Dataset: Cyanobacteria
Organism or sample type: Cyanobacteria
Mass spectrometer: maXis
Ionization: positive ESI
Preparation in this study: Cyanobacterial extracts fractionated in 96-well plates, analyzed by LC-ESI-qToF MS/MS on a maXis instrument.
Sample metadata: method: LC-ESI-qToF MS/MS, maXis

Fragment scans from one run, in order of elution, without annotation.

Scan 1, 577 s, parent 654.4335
229.1389=25
298.1576=28
561.3197=28
620.4084=999
620.9102=788
621.4120=303
621.9116=84
632.4042=27
635.4238=38
650.9300=25

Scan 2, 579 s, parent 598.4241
221.1387=174
461.2616=204
587.4056=343
587.9042=289
588.4201=244
595.3555=308
595.3890=313
595.9143=581
596.4166=999
596.9186=281

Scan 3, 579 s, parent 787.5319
309.2400=424
313.2701=543
315.1896=418
493.2800=456
495.2823=700
507.2539=776
509.2736=999
519.2885=451
533.2548=445
785.5505=750

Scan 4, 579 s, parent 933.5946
309.2411=311
336.2644=354
493.2704=281
494.5647=268
627.2478=277
655.3290=999
656.3372=380
681.3417=580
682.3461=346
771.4928=644

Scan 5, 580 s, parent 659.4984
351.1658=608
368.1903=677
471.3044=758
584.3481=597
591.3494=586
598.4263=643
621.9034=574
622.4296=608
625.9000=654
657.4667=999

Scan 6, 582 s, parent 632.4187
157.0685=117
226.9500=335
229.1481=157
598.3948=999
598.8986=941
599.3985=463
599.8915=313
601.4056=130
611.4714=121
629.4343=220

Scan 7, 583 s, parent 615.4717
245.1308=239
292.2322=248
315.1982=256
449.2607=477
505.3110=243
577.3889=362
585.2916=287
585.3783=296
612.4311=296
613.4431=999

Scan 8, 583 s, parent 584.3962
105.0677=751
221.1469=734
258.1617=589
309.0839=580
352.2345=965
424.7072=529
493.3593=521
504.3577=819
554.3666=564
582.3931=999

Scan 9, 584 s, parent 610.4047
317.2062=38
555.2963=32
576.3839=999
576.7817=42
576.8846=522
577.3894=195
577.8877=53
587.8799=47
606.8819=30
607.8775=43

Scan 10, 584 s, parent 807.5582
301.0869=332
385.1824=305
497.3084=281
521.3074=316
553.2921=240
567.3093=326
677.3805=274
679.3954=335
771.9788=316
805.5039=999

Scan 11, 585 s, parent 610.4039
200.9510=75
317.2080=191
318.2165=95
437.2832=74
576.3806=999
576.8853=714
577.3842=368
577.8840=145
607.3993=114
607.4504=83

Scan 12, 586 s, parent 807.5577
373.1099=432
567.3143=458
623.3590=437
677.3862=398
679.4060=454
705.4209=454
719.4409=502
761.4717=411
762.4844=376
805.5140=999

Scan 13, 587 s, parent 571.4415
196.0111=513
198.0363=468
231.1135=495
254.1443=822
285.1855=504
490.1495=495
565.3967=504
568.7899=504
569.3041=999
569.3674=583

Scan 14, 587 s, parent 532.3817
166.0936=328
177.1119=279
232.1281=431
471.3566=372
488.3824=304
521.3658=607
521.8640=999
529.4091=446
529.8813=416
530.3798=343

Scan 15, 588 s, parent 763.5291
194.9996=448
311.2593=407
482.3778=452
495.2899=999
500.3961=552
501.3966=429
587.4589=420
601.4845=362
727.9588=344
749.5135=488

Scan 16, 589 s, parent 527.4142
166.0878=572
244.1254=286
253.2852=282
254.1426=557
341.3343=267
375.2002=290
395.2234=278
521.3634=999
524.3476=412
525.5967=339

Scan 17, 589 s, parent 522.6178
144.0744=765
177.1103=700
188.1016=727
189.1073=688
210.1148=804
283.1490=765
311.2148=713
378.2207=740
395.2258=765
520.5819=999

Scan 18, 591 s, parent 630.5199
130.0516=999
311.2180=659
311.2533=577
328.2410=690
346.2496=885
388.0920=649
598.3881=968
613.4831=988
614.4604=721
627.4103=731

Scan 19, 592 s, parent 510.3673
222.1473=188
276.1525=301
320.1873=188
342.1854=458
373.7111=304
499.3127=209
499.3560=999
499.8577=655
508.3731=535
508.5821=864

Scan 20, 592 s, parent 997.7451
143.0833=987
300.2477=651
394.2087=732
607.2535=999
791.5092=708
885.5486=906
905.5339=662
927.6501=651
993.6696=662
993.7579=929

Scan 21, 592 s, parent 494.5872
103.0682=734
133.0831=784
200.0130=670
319.8122=582
385.3684=734
423.2859=569
459.2776=607
491.5035=582
492.3758=999
492.5587=797

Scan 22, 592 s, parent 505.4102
107.0868=576
133.0851=977
166.0862=649
177.1094=613
195.1374=561
210.1133=999
380.2781=518
481.2654=496
499.3520=576
502.3992=488

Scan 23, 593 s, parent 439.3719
95.0887=459
135.0785=474
149.0973=999
161.1308=437
197.1355=718
205.1547=437
233.1543=563
287.2327=651
437.2291=747
437.3959=540

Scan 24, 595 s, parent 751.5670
107.0867=253
261.2208=272
311.2563=999
312.2631=262
335.2586=421
336.2611=224
589.4817=980
590.4856=467
697.5049=235
733.5212=327

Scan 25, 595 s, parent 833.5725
185.0394=507
275.1902=396
301.0822=550
313.2736=487
371.1782=434
385.1805=593
536.5728=656
679.4000=999
813.4769=420
831.5103=613

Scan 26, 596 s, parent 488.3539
188.1017=358
232.1284=418
351.2001=603
351.7007=494
413.2723=339
477.3371=999
477.8387=931
478.3382=434
486.3621=434

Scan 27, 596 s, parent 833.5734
315.1020=707
519.2875=565
521.3146=782
553.2990=925
587.4713=807
591.3121=584
593.3238=676
745.4559=912
787.5084=832
831.5187=999

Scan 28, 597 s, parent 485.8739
161.1426=486
254.1384=371
333.2718=364
351.1978=999
468.7464=419
477.3383=526
477.8375=992
478.3517=459
483.3062=466
483.3651=472

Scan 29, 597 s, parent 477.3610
188.1028=999
200.9483=467
213.1488=495
232.1281=878
286.0465=467
333.2609=476
433.2935=467
435.3548=485
474.3552=691
475.3723=570

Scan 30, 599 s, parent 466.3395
133.0851=568
144.0775=663
166.0884=947
188.1108=757
223.0733=557
341.6788=663
455.3246=999
459.3746=715
463.3011=873
464.2883=568
